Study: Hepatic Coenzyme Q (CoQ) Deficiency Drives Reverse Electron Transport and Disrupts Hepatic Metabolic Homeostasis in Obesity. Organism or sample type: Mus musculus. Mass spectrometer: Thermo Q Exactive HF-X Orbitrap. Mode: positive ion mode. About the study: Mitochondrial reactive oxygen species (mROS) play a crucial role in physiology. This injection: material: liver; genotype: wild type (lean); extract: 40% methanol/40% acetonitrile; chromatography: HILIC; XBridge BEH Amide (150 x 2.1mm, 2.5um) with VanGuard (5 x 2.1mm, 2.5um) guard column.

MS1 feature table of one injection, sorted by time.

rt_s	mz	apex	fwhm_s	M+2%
18	159.149	3.5e4	57	-
18	115.123	3.0e4	32	-
20	139.973	2.1e4	13	-
30	140.033	2.3e4	11	-
33	139.973	1.8e4	11	-
37	218.034	1.1e5	70	-
38	402.921	2.2e4	61	-
46	140.033	1.6e4	10	-
48	115.095	1.4e5	37	-
60	181.033	1.4e5	14	-
66	642.531	6.5e4	6	-
66	685.436	5.1e4	6	-
67	523.451	1.6e5	7	-
67	663.496	1.4e5	7	-
67	687.496	1.4e5	8	-
67	267.211	1.4e5	7	-
67	293.248	1.3e5	4	-
67	613.481	1.2e5	7	-
67	582.510	9.5e4	7	-
67	541.462	7.2e4	5	-
67	283.206	7.2e4	7	-
67	606.510	6.8e4	6	-
67	118.066	6.5e4	7	-
67	952.744	6.3e4	7	-
67	309.243	6.2e4	5	-
67	637.481	6.1e4	7	-
67	145.101	5.9e4	6	-
67	591.499	5.6e4	6	-
67	630.510	5.3e4	6	-
67	934.734	4.7e4	7	-
67	675.568	4.1e4	7	-
67	661.481	3.9e4	7	-
67	589.482	3.2e4	7	-
67	703.471	2.7e4	7	-
69	575.503	2.0e5	5	-
69	313.274	1.9e5	5	-
69	660.558	1.6e5	5	-
69	662.573	1.6e5	5	-
69	285.221	1.5e5	7	-
69	689.513	9.9e4	7	-
69	408.238	9.3e4	5	-
69	936.750	8.6e4	7	-
69	686.574	8.2e4	5	-
69	91.055	7.9e4	7	-
69	584.526	7.8e4	5	-
69	920.755	6.6e4	5	-
69	119.086	6.4e4	7	-
69	631.470	5.7e4	5	-
69	131.086	5.6e4	7	-
69	105.070	4.8e4	6	-
69	918.740	4.1e4	5	-
69	655.470	4.0e4	7	-
69	665.514	3.7e4	6	-
69	135.081	3.4e4	8	-
69	159.117	2.9e4	5	-
69	960.750	2.8e4	7	-
69	147.117	2.5e4	5	-
69	109.065	2.4e4	6	-
70	612.558	2.0e5	5	-
70	638.573	1.5e5	5	-
70	617.514	1.2e5	5	-
70	414.215	9.3e4	5	-
70	667.529	4.7e4	5	-
70	643.530	4.4e4	5	-
70	117.070	3.2e4	5	-
70	651.568	2.9e4	7	-
70	265.116	2.4e4	8	-
71	251.121	1.6e5	6	-
73	235.090	2.1e5	7	-
73	802.537	2.0e5	8	-
73	422.762	9.8e4	8	-
73	129.070	8.3e4	14	-
74	165.010	2.2e5	17	-
74	792.589	2.1e5	5	-
74	795.573	1.9e5	7	-
74	796.548	1.4e5	5	-
74	166.042	1.3e5	14	-
74	263.082	1.3e5	11	-
74	766.575	1.1e5	6	-
74	862.631	1.1e5	10	-
74	239.009	1.1e5	16	-
74	840.573	8.3e4	6	-
74	141.010	8.0e4	15	-
74	116.062	6.7e4	13	-
74	752.519	6.3e4	6	-
75	794.605	2.2e5	8	-
75	768.590	2.0e5	6	-
75	814.559	1.8e5	9	-
75	237.898	1.7e5	9	-
75	816.574	1.7e5	5	-
75	826.595	1.7e5	6	-
75	165.047	1.7e5	11	-
75	714.507	1.6e5	5	-
75	788.544	1.4e5	8	-
75	852.610	1.4e5	5	-
75	848.616	9.7e4	6	-
75	115.054	9.6e4	8	-
75	748.529	8.8e4	12	-
75	153.070	7.9e4	10	-
75	724.528	6.5e4	18	-
76	237.966	2.0e5	12	-
76	252.079	1.5e5	14	-
76	854.626	1.4e5	10	-
76	523.098	1.4e5	8	-
76	758.186	1.4e5	6	-
76	828.611	1.3e5	8	-
76	706.538	1.3e5	9	-
76	206.073	1.2e5	13	-
76	238.156	1.2e5	13	-
76	191.044	1.1e5	9	-
76	143.082	1.0e5	9	-
76	344.049	1.0e5	11	-
76	165.028	9.7e4	14	-
76	824.616	8.9e4	20	-
76	223.089	8.8e4	5	-
76	239.961	7.1e4	13	-
76	97.807	6.3e4	10	-
76	167.044	6.0e4	14	-
78	128.062	1.3e5	9	-
78	237.192	8.1e4	12	-
78	86.097	5.1e4	11	-
78	208.070	5.0e4	10	-
79	978.673	2.0e5	5	-
79	876.560	1.8e5	10	-
79	241.082	1.3e5	19	-
79	336.067	1.3e5	14	-
79	902.575	1.0e5	9	-
79	796.526	9.9e4	9	-
79	238.143	8.9e4	8	-
80	112.979	2.1e5	18	-
80	441.214	2.0e5	14	-
80	596.363	2.0e5	6	-
80	142.035	1.6e5	15	-
80	432.280	1.5e5	14	-
80	399.264	1.2e5	14	-
80	154.005	1.2e5	14	-
80	856.538	1.2e5	17	-
80	517.330	1.1e5	6	-
80	159.970	1.1e5	16	-
80	525.095	7.8e4	18	-
80	172.944	7.2e4	13	-
82	158.973	1.8e5	23	-
82	214.954	1.8e5	10	-
82	274.975	1.7e5	8	-
82	296.957	1.5e5	14	-
82	185.021	1.5e5	18	-
82	840.622	1.4e5	16	-
82	282.013	1.4e5	5	-
82	200.997	1.4e5	28	-
82	213.970	1.1e5	8	-
82	140.997	9.8e4	14	-
82	321.131	9.7e4	10	-
82	299.970	9.5e4	5	-
82	410.762	9.3e4	14	-
82	365.157	8.8e4	6	-
82	102.969	7.5e4	13	-
82	322.990	6.5e4	8	-
82	257.960	6.1e4	10	-
82	507.113	4.5e4	19	-
83	184.046	1.3e5	13	-
83	414.954	9.6e4	9	-
83	523.126	9.6e4	15	-
83	248.063	7.6e4	23	-
83	316.002	7.5e4	13	-
83	184.971	5.9e4	10	-
83	182.026	5.4e4	15	-
83	842.638	5.0e4	24	-
84	857.587	8.6e4	8	-
84	241.049	7.0e4	7	-
84	115.054	6.9e4	16	-
84	627.535	6.3e4	18	-
84	235.090	5.7e4	11	-
84	399.770	5.3e4	17	-
84	541.109	5.1e4	16	-
84	510.104	3.9e4	10	-
85	836.543	9.8e4	23	-
85	126.022	6.7e4	17	-
85	139.988	6.5e4	13	-
85	746.606	6.3e4	16	-
85	418.070	5.0e4	13	-
85	165.001	4.7e4	11	-
87	506.109	2.2e5	14	-
87	508.107	1.5e5	19	-
87	636.556	7.9e4	19	-
87	795.609	6.6e4	6	-
87	808.512	6.4e4	16	-
87	813.684	5.8e4	13	-
87	477.191	5.0e4	10	-
87	237.899	4.5e4	13	-
87	884.567	3.9e4	11	-
88	398.762	2.1e5	13	-
88	221.172	2.0e5	14	-
88	243.093	1.1e5	22	-
88	378.960	9.9e4	12	-
88	331.027	8.9e4	24	-
88	139.018	6.9e4	20	-
88	797.530	4.2e4	23	-
88	175.985	3.6e4	28	-
88	283.032	3.6e4	15	-
89	198.989	1.7e5	31	-
89	841.625	7.9e4	6	-
89	176.983	4.5e4	15	-
89	792.589	4.4e4	15	-
89	658.540	4.3e4	17	-
89	102.092	4.3e4	32	-
89	176.023	3.5e4	27	-
89	825.620	3.4e4	11	-
89	142.998	3.3e4	9	-
89	120.081	3.2e4	23	-
89	718.538	2.9e4	11	-
90	864.622	1.1e5	19	-
90	611.544	7.2e4	15	-
90	860.616	5.8e4	18	-
90	524.120	5.3e4	18	-
92	868.654	6.3e4	27	-
92	775.604	6.3e4	8	-
92	429.980	5.9e4	14	-
92	798.600	5.9e4	8	-
92	637.559	5.4e4	9	-
92	845.657	5.1e4	16	-
92	122.081	4.4e4	23	-
92	789.525	2.9e4	8	-
93	326.057	1.7e5	28	-
93	240.030	5.1e4	10	-
93	128.107	3.4e4	11	-
93	225.207	3.3e4	18	-
93	758.194	3.0e4	9	-
93	96.081	2.9e4	17	-
93	509.110	2.4e4	7	-
94	345.043	1.2e5	29	-
94	342.051	1.0e5	28	-
94	263.985	4.4e4	15	-
94	462.225	4.2e4	8	-
94	118.087	3.0e4	15	-
94	887.564	2.4e4	11	-
95	90.526	6.7e4	45	-
95	244.932	4.3e4	22	-
95	417.963	3.7e4	17	-
95	371.228	2.1e4	10	-
95	868.491	2.0e4	9	-
97	179.994	6.2e4	25	-
97	267.885	4.0e4	13	-
97	241.049	3.7e4	8	-
97	197.127	3.1e4	13	-
98	431.978	5.6e4	23	-
98	177.139	4.5e4	19	-
98	150.027	3.8e4	19	-
98	701.631	2.8e4	18	-
98	257.095	2.3e4	12	-
98	141.139	2.1e4	15	-
98	193.131	2.0e4	12	-
99	265.887	5.1e4	9	-
99	414.990	3.7e4	13	-
99	226.988	2.8e4	12	-
99	718.528	2.8e4	8	-
99	118.065	1.9e4	10	-
99	799.604	1.9e4	6	-
100	164.007	2.5e4	15	-
100	267.968	1.8e4	10	-
102	179.035	1.1e5	17	-
102	700.627	4.5e4	22	-
102	324.846	3.0e4	10	-
102	301.141	2.6e4	12	-
102	187.957	2.4e4	15	-
102	365.086	2.4e4	10	-
102	286.943	2.4e4	17	-
102	812.519	2.1e4	10	-
103	779.541	3.9e4	5	-
103	145.979	3.2e4	15	-
103	252.940	2.1e4	9	-
103	392.288	2.1e4	10	-
103	426.988	1.9e4	13	-
104	358.368	7.9e4	17	-
104	269.966	3.1e4	9	-
104	91.055	2.8e4	15	-
104	741.654	2.6e4	10	-
104	250.941	2.6e4	10	-
104	241.153	2.3e4	12	-
104	158.154	2.2e4	7	-
104	100.076	1.8e4	5	-
104	192.888	1.8e4	5	-
106	195.057	3.2e4	18	-
106	102.128	3.0e4	12	-
106	105.996	2.2e4	9	-
106	177.047	1.8e4	9	-
106	280.954	1.6e4	9	-
107	186.009	2.2e5	13	-
107	186.995	2.1e5	25	-
107	123.965	1.3e5	12	-
107	276.940	3.3e4	9	-
107	142.123	3.1e4	17	-
107	192.102	2.9e4	15	-
107	322.847	2.7e4	12	-
107	210.899	2.2e4	12	-
108	420.332	2.2e4	8	-
111	480.309	2.0e5	4	-
111	368.352	2.0e5	4	-
111	828.611	2.0e5	6	-
111	798.564	1.9e5	4	-
111	422.326	1.8e5	4	-
111	526.293	1.8e5	4	-
111	256.300	1.7e5	4	-
111	800.580	1.7e5	4	-
111	342.264	1.7e5	4	-
111	794.605	1.6e5	9	-
111	706.539	1.5e5	4	-
111	772.551	1.5e5	4	-
111	826.595	1.4e5	4	-
111	758.191	1.4e5	4	-
111	824.617	1.3e5	8	-
111	854.626	1.3e5	6	-
111	358.295	1.3e5	4	-
111	822.565	1.2e5	6	-
111	538.387	1.2e5	5	-
111	814.558	1.0e5	4	-
111	554.393	9.9e4	4	-
111	104.107	9.1e4	20	-
111	818.590	8.7e4	4	-
111	720.590	8.2e4	9	-
111	386.290	7.6e4	5	-
111	802.537	7.5e4	10	-
111	758.956	6.6e4	9	-
111	719.541	6.4e4	5	-
111	86.097	4.6e4	14	-
111	819.573	4.4e4	6	-
111	139.123	4.1e4	131	-
112	808.514	2.1e5	10	-
112	838.633	2.0e5	6	25
112	746.606	2.0e5	6	-
112	811.668	1.8e5	8	-
112	876.560	1.7e5	9	-
112	862.632	1.6e5	6	58
112	253.101	1.6e5	5	-
112	798.601	1.5e5	9	-
112	887.565	1.3e5	8	-
112	854.571	1.2e5	8	-
112	731.606	1.2e5	6	-
112	714.508	1.1e5	9	-
112	902.575	1.1e5	5	-
112	701.559	9.6e4	5	-
112	852.559	9.4e4	6	-
112	762.507	9.3e4	6	-
112	848.616	8.8e4	6	-
112	860.616	8.3e4	9	-
112	689.559	6.4e4	5	-
112	788.522	5.9e4	6	-
112	820.491	5.1e4	8	-
113	498.289	2.2e5	9	-
113	787.669	2.0e5	10	-
113	305.132	1.2e5	7	-
113	237.106	1.1e5	6	-
113	514.284	1.1e5	5	-
113	818.638	1.0e5	12	-
113	844.654	9.9e4	13	-
113	880.590	3.8e4	5	-
113	752.559	3.2e4	10	-
113	862.554	2.8e4	24	-
114	256.964	9.5e4	27	-
114	400.116	8.0e4	8	-
116	124.025	1.4e5	50	-
116	199.039	1.4e5	32	-
116	526.314	1.2e5	5	-
116	420.971	5.6e4	23	-
116	412.777	3.8e4	8	-
117	538.281	2.1e5	9	-
117	462.267	1.1e5	12	-
117	554.246	8.4e4	8	-
117	297.202	7.3e4	22	-
117	499.292	6.1e4	8	-
117	560.263	5.7e4	7	-
117	202.180	4.9e4	157	-
117	868.655	3.9e4	8	-
117	222.055	2.2e4	133	-
117	181.974	2.1e4	18	-
119	218.034	1.2e5	49	-
119	166.052	3.6e4	38	-
119	316.002	2.3e4	21	-
120	130.159	1.4e5	14	-
120	341.228	2.9e4	19	-
120	140.997	2.8e4	23	-
120	182.026	2.4e4	12	-
121	233.035	2.1e5	7	-
121	130.086	1.5e5	7	-
121	235.033	9.0e4	7	-
121	167.154	3.0e4	80	-
121	281.172	2.2e4	7	-
122	175.048	2.1e5	5	-
122	153.066	2.0e5	5	-
122	161.092	7.5e4	5	-
122	144.066	6.9e4	5	-
122	266.975	1.7e4	40	-
124	156.979	2.5e4	23	-
124	286.201	2.4e4	6	-
124	278.956	2.0e4	41	-
124	141.139	1.8e4	32	-
124	281.952	1.8e4	38	-
124	231.084	1.7e4	49	-
125	296.957	7.2e4	23	-
125	162.929	6.5e4	19	-
125	159.016	5.8e4	141	-
